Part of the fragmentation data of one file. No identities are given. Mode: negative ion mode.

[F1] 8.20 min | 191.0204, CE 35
#M/Z | RelativeIntensity
79.9648 | 3
80.9727 | 100
83.0216 | 1
96.9692 | 4
109.0397 | 7
111.0192 | 2
111.0556 | 45
112.0590 | 1
127.0520 | 10
134.0738 | 3
146.9524 | 1

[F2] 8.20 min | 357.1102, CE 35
#M/Z | RelativeIntensity
178.0453 | 100
178.9886 | 9
337.0466 | 1

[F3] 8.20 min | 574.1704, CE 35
#M/Z | RelativeIntensity
351.0493 | 1
395.0623 | 100
395.9563 | 5
395.9952 | 4
556.0776 | 2

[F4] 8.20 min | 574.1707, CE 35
#M/Z | RelativeIntensity
395.0195 | 100
395.9710 | 15

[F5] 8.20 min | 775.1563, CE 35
#M/Z | RelativeIntensity
574.0590 | 100
575.0323 | 21
596.0258 | 3
596.1056 | 3

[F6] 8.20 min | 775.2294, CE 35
#M/Z | RelativeIntensity
574.1082 | 100
575.0888 | 23
596.0041 | 2
596.1082 | 3

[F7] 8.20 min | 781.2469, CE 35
#M/Z | RelativeIntensity
379.1298 | 100
380.1333 | 11
579.1669 | 2
580.1779 | 4
602.1033 | 2

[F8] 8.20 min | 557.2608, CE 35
#M/Z | RelativeIntensity
263.1029 | 6
270.8283 | 15
310.8204 | 4
333.2065 | 11
351.2171 | 22
399.0175 | 6
405.0346 | 14
414.7583 | 5
421.8522 | 8
436.9715 | 8
437.1064 | 4
437.9154 | 2
454.8966 | 7
455.8915 | 4
459.9327 | 9
459.9868 | 4
488.9866 | 7
497.2384 | 21
509.2387 | 7
512.9253 | 22
513.9205 | 8
514.1513 | 2
527.2487 | 100
528.2524 | 19
538.9076 | 36
539.2490 | 28
539.9037 | 5
540.2519 | 4

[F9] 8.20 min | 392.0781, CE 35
#M/Z | RelativeIntensity
113.0331 | 2
134.0720 | 5
175.0397 | 3
178.0661 | 100
179.0696 | 8
189.0931 | 2
190.0961 | 2
191.0183 | 60
191.0512 | 6
192.0220 | 3
193.0519 | 3
215.1110 | 4
217.0692 | 1
319.9698 | 2
320.9702 | 3
330.0589 | 2
345.9946 | 1
346.9487 | 1
348.1345 | 1
373.1386 | 2
375.1628 | 2

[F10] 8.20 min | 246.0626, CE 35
#M/Z | RelativeIntensity
166.0670 | 10
178.0681 | 100
179.0717 | 9
201.0082 | 2
202.0094 | 1
218.0519 | 1
231.9925 | 1

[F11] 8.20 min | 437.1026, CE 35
#M/Z | RelativeIntensity
172.9910 | 52
173.9939 | 2
175.0243 | 5
197.0062 | 1
242.0125 | 3
247.8384 | 2
254.8558 | 1
261.0753 | 7
263.1033 | 13
270.8281 | 4
299.8892 | 2
301.9034 | 100
302.9058 | 6
316.9622 | 4
318.9299 | 2
320.7761 | 3
338.8342 | 8
344.9020 | 4
390.7706 | 5
392.9770 | 38
393.9708 | 11
399.0172 | 9
401.9431 | 2
409.8226 | 3
418.9610 | 29
419.0952 | 36
419.9650 | 3
420.0984 | 4

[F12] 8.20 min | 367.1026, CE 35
#M/Z | RelativeIntensity
113.0355 | 50
114.0389 | 2
156.9621 | 2
157.0294 | 1
175.0418 | 43
176.0453 | 2
190.0693 | 1
191.0539 | 21
192.0573 | 2
223.0152 | 3
231.0087 | 2
231.9927 | 14
232.9969 | 2
237.0323 | 6
238.0347 | 2
257.9719 | 3
275.0026 | 11
276.0058 | 4
294.0742 | 1
310.0469 | 4
321.0637 | 11
322.0693 | 14
323.0797 | 100
323.9264 | 2
324.0830 | 16
338.0682 | 3
339.0716 | 2

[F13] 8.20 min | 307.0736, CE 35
#M/Z | RelativeIntensity
109.0399 | 34
113.0354 | 6
122.0490 | 12
123.0569 | 6
131.0240 | 7
135.0193 | 17
139.0534 | 18
145.0282 | 6
149.0388 | 8
151.0545 | 24
153.0316 | 6
173.0386 | 12
181.0680 | 8
191.0514 | 10
197.0256 | 10
201.0362 | 7
203.0520 | 52
218.0405 | 13
219.0485 | 9
225.0232 | 5
227.0543 | 8
245.0020 | 6
245.0665 | 10
247.0460 | 38
260.9984 | 16
262.0284 | 47
289.0605 | 100
290.0668 | 19

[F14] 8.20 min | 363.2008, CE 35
#M/Z | RelativeIntensity
113.0350 | 100
117.0301 | 7
129.0308 | 18
157.0290 | 42
166.0663 | 7
175.0413 | 32
178.0677 | 20
185.1350 | 5
187.1515 | 23
188.0513 | 6
193.0536 | 37
229.9966 | 7
235.0361 | 9
273.0061 | 18
287.1764 | 32
303.1729 | 85
304.1768 | 7
316.9925 | 16
317.0388 | 5
318.0340 | 5
319.0662 | 6
319.0789 | 18
320.0757 | 16
327.1757 | 12
336.1048 | 5
345.1878 | 97
346.1909 | 9
347.1547 | 9

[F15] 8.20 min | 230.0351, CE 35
#M/Z | RelativeIntensity
82.0373 | 1
96.0544 | 3
101.0701 | 1
108.0555 | 3
111.0554 | 1
114.0125 | 6
128.0473 | 4
139.0531 | 2
142.0465 | 89
143.0502 | 4
150.0702 | 4
151.0543 | 2
175.9970 | 2
186.0405 | 100
186.1311 | 2
187.0443 | 6
212.0764 | 1
212.1128 | 6

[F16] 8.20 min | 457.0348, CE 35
#M/Z | RelativeIntensity
277.9751 | 4
395.0558 | 3
410.0189 | 4
411.0278 | 100
412.0307 | 16
438.1627 | 1

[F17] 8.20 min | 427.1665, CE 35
#M/Z | RelativeIntensity
113.0365 | 17
175.0422 | 43
176.0456 | 2
178.0691 | 2
193.0550 | 2
207.1237 | 11
208.1265 | 2
247.9900 | 4
251.0811 | 2
251.1171 | 34
251.1394 | 2
252.1211 | 2
266.0017 | 6
307.0738 | 13
308.0771 | 1
339.0773 | 3
379.1273 | 2
380.1180 | 4
381.0287 | 3
381.1030 | 51
382.1074 | 8
383.0700 | 7
383.0955 | 1
384.0551 | 3
395.0946 | 3
409.0736 | 2
409.1517 | 6
410.0597 | 100

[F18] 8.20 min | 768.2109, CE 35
#M/Z | RelativeIntensity
366.0679 | 3
410.0618 | 100
411.0651 | 14
589.1356 | 65
590.1405 | 33

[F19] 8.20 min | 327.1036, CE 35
#M/Z | RelativeIntensity
85.0367 | 3
95.0224 | 9
99.0174 | 2
103.0127 | 2
113.0346 | 99
114.0381 | 4
129.0308 | 2
151.0539 | 100
152.0573 | 6
154.0285 | 2
157.0285 | 2
165.0473 | 5
175.0409 | 65
176.0444 | 3
178.0673 | 3
193.0532 | 5
199.0594 | 2
207.0619 | 4
241.0345 | 3
265.0968 | 2
269.0508 | 2
269.0905 | 2
282.0489 | 3
283.1087 | 48
284.1125 | 4
284.1515 | 6
309.1039 | 19
310.1061 | 2

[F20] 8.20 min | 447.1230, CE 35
#M/Z | RelativeIntensity
178.0702 | 1
246.0632 | 2
267.9739 | 27
268.0477 | 40
268.9768 | 4
269.0512 | 3
269.0936 | 3
269.9712 | 2
379.1280 | 100
380.1316 | 16
401.1126 | 26
402.1162 | 4

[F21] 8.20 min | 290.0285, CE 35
#M/Z | RelativeIntensity
178.0504 | 5
192.0659 | 1
200.0324 | 100
201.0360 | 7
210.0765 | 1
218.0429 | 14
234.0082 | 2
245.0021 | 1
245.9861 | 4
246.9936 | 1
262.9883 | 2

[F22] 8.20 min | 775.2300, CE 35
#M/Z | RelativeIntensity
574.1699 | 100
575.1733 | 20
596.1537 | 8
597.1567 | 2

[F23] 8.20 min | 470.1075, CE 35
#M/Z | RelativeIntensity
175.0240 | 5
178.0502 | 4
251.0555 | 1
260.0536 | 1
269.0661 | 100
270.0419 | 4
270.0692 | 8

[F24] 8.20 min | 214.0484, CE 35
#M/Z | RelativeIntensity
100.0131 | 1
114.0667 | 4
123.0568 | 8
135.0579 | 9
151.0908 | 4
151.1271 | 2
153.1065 | 6
160.0007 | 4
169.0666 | 12
169.0778 | 2
169.1030 | 8
170.0184 | 11
170.0700 | 1
171.1188 | 4
173.1095 | 2
173.1459 | 2
178.0678 | 100
179.0718 | 10
195.0676 | 1
195.0847 | 9
195.1213 | 2
196.0800 | 2
197.1007 | 6

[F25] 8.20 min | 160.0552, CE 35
#M/Z | RelativeIntensity
59.0184 | 3
71.0196 | 2
73.0354 | 2
74.0309 | 6
81.9452 | 3
85.0365 | 3
89.0318 | 2
97.0742 | 6
99.0534 | 3
115.0865 | 5
116.0608 | 100
116.0816 | 2
117.0640 | 4
131.0465 | 2
132.0573 | 70
133.0411 | 3
133.0603 | 3
141.0682 | 2
141.8805 | 2

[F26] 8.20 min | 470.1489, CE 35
#M/Z | RelativeIntensity
175.0383 | 5
178.0648 | 5
269.0891 | 100
270.0648 | 9
270.0924 | 9

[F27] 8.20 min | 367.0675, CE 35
#M/Z | RelativeIntensity
113.0239 | 22
156.9460 | 1
175.0243 | 18
191.0336 | 14
222.9931 | 2
230.9858 | 1
231.9698 | 13
232.9739 | 1
237.0089 | 4
274.9758 | 8
275.9784 | 2
294.8768 | 2
305.9929 | 2
310.0166 | 4
321.0328 | 8
322.0383 | 9
323.0484 | 100
324.0515 | 15
338.0358 | 2

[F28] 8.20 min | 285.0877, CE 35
#M/Z | RelativeIntensity
85.0357 | 14
95.0210 | 14
99.0163 | 3
103.0116 | 3
109.0380 | 11
113.0332 | 100
114.0368 | 4
117.0286 | 1
129.0298 | 2
157.0273 | 2
175.0396 | 37
176.0432 | 2
224.0758 | 1
242.1358 | 1
268.0481 | 1

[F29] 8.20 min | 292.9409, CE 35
#M/Z | RelativeIntensity
96.9597 | 2
124.0070 | 6
128.0348 | 1
138.0226 | 1
172.9909 | 100
173.9945 | 3
213.0765 | 2
229.0172 | 6
274.0749 | 1

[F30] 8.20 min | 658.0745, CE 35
#M/Z | RelativeIntensity
411.0276 | 2
433.0089 | 4
479.0149 | 6
480.9618 | 1
590.0868 | 1
611.0686 | 1
612.0670 | 100
613.0701 | 21

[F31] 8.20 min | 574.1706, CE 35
#M/Z | RelativeIntensity
395.0389 | 100
395.9475 | 4
395.9629 | 4
556.0546 | 1

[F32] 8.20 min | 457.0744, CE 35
#M/Z | RelativeIntensity
277.9985 | 4
378.1296 | 1
395.0902 | 2
410.0546 | 7
411.0629 | 100
412.0664 | 17
438.2008 | 3

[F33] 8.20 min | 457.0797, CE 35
#M/Z | RelativeIntensity
278.0038 | 4
395.0953 | 2
410.0598 | 8
411.0681 | 100
412.0716 | 18

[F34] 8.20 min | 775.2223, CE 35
#M/Z | RelativeIntensity
574.1623 | 100
575.1658 | 21
596.1463 | 9

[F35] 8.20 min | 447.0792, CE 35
#M/Z | RelativeIntensity
178.0503 | 1
246.0380 | 2
267.9466 | 17
268.0203 | 19
268.9495 | 2
269.0237 | 1
269.0662 | 2
379.0906 | 100
380.0939 | 15
401.0731 | 12
402.0764 | 2

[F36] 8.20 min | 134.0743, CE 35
#M/Z | RelativeIntensity
76.9453 | 100
103.9988 | 1

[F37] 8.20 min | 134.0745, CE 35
#M/Z | RelativeIntensity
55.9214 | 1
55.9443 | 4
76.9347 | 100
104.0477 | 1

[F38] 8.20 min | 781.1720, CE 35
#M/Z | RelativeIntensity
379.0903 | 100
380.0936 | 10
579.1095 | 1
580.1225 | 3
580.1715 | 4
602.1022 | 1

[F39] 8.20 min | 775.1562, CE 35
#M/Z | RelativeIntensity
574.0797 | 100
575.0604 | 21
595.9925 | 1
596.0851 | 1

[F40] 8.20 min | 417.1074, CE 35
#M/Z | RelativeIntensity
113.0318 | 41
174.1266 | 7
175.0381 | 97
178.0645 | 23
193.0502 | 7
216.1414 | 29
238.9105 | 6
241.0582 | 100
241.0908 | 9
242.0616 | 11
251.0438 | 25
256.0142 | 7
259.0851 | 6
263.9940 | 6
264.9969 | 7
265.9916 | 25
285.1028 | 22
328.0030 | 13
328.1792 | 7
350.0882 | 9
355.1162 | 14
373.0831 | 14
374.0828 | 7
381.0994 | 6
389.0764 | 30
391.0921 | 67
392.0960 | 12
399.0907 | 11

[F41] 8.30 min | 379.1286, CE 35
#M/Z | RelativeIntensity
134.1665 | 1
134.1773 | 1
178.0157 | 100
178.9595 | 2
179.0149 | 2

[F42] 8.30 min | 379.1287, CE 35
#M/Z | RelativeIntensity
134.1012 | 1
134.1795 | 1
178.0357 | 100
178.9459 | 2
179.0480 | 2

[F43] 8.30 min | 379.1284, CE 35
#M/Z | RelativeIntensity
134.1244 | 1
177.9945 | 100
178.9813 | 2
179.0085 | 2

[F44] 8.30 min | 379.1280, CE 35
#M/Z | RelativeIntensity
134.1165 | 1
134.1326 | 1
177.9793 | 100
178.9572 | 7

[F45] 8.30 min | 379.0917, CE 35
#M/Z | RelativeIntensity
134.0646 | 2
134.1258 | 1
178.0078 | 100
178.9817 | 2
179.0467 | 2

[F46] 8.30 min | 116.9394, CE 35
#M/Z | RelativeIntensity
59.0188 | 15
71.0203 | 1
71.0563 | 14
73.0360 | 100
74.0313 | 29
87.0526 | 5
88.0482 | 1
98.0333 | 15
99.0177 | 29

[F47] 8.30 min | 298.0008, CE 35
#M/Z | RelativeIntensity
134.8917 | 12
136.8888 | 5
145.0588 | 5
178.0466 | 26
218.0765 | 3
218.8616 | 4
219.0605 | 6
219.0735 | 4
230.0068 | 4
238.0115 | 4
238.0264 | 3
241.1128 | 21
241.1283 | 12
251.9675 | 11
251.9863 | 9
252.0032 | 4
260.9658 | 100
261.9670 | 40
261.9859 | 22
261.9973 | 3
262.9660 | 7
262.9826 | 8
262.9993 | 7
263.0962 | 5
263.1137 | 3
279.8553 | 3
281.1063 | 9
281.1256 | 6

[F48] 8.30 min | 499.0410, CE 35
#M/Z | RelativeIntensity
178.0501 | 3
297.9990 | 100
299.0023 | 7
319.0054 | 3
319.9823 | 44
320.9847 | 2
337.8816 | 2
379.0904 | 35
380.0936 | 5
417.0385 | 2
431.0326 | 55
432.0358 | 8
441.0609 | 6
452.9416 | 2
453.0136 | 8
454.9856 | 3
455.0773 | 2
480.0794 | 3
481.0376 | 2

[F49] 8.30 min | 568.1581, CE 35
#M/Z | RelativeIntensity
175.0388 | 3
178.0653 | 2
191.0504 | 7
200.0492 | 2
241.9969 | 3
243.0006 | 1
260.0760 | 6
314.0916 | 3
367.0987 | 100
368.1023 | 12
376.0978 | 12
389.0825 | 25
390.0866 | 3
392.1091 | 30
393.1155 | 13
501.1568 | 1
542.1409 | 2

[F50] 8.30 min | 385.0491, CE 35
#M/Z | RelativeIntensity
113.0240 | 8
145.0614 | 8
175.0242 | 10
188.9856 | 3
193.0345 | 2
209.0815 | 11
263.1032 | 100
264.1067 | 97
265.0104 | 2
265.1088 | 30
266.1110 | 3
267.0041 | 3
267.0981 | 8
267.9707 | 4
304.8036 | 10
305.0717 | 14
321.8128 | 3
322.8147 | 7
339.0238 | 9
340.0346 | 3
341.1458 | 14
346.0256 | 7
347.0274 | 14
348.0269 | 4
366.0457 | 8
367.0165 | 5
367.0419 | 6
367.1612 | 3

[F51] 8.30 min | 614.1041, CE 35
#M/Z | RelativeIntensity
230.0123 | 5
263.1034 | 3
349.9619 | 2
369.2137 | 2
373.0713 | 3
375.0506 | 8
391.9739 | 8
415.0817 | 5
420.9997 | 3
435.9640 | 44
439.0817 | 11
476.0708 | 85
477.0770 | 7
478.7895 | 2
484.0853 | 14
485.0889 | 6
494.7547 | 10
516.1353 | 56
516.7363 | 100
516.8694 | 4
517.1386 | 8
534.8162 | 2
555.0924 | 3
567.1662 | 9
568.1165 | 2
568.9462 | 2
569.0462 | 2
569.1767 | 5
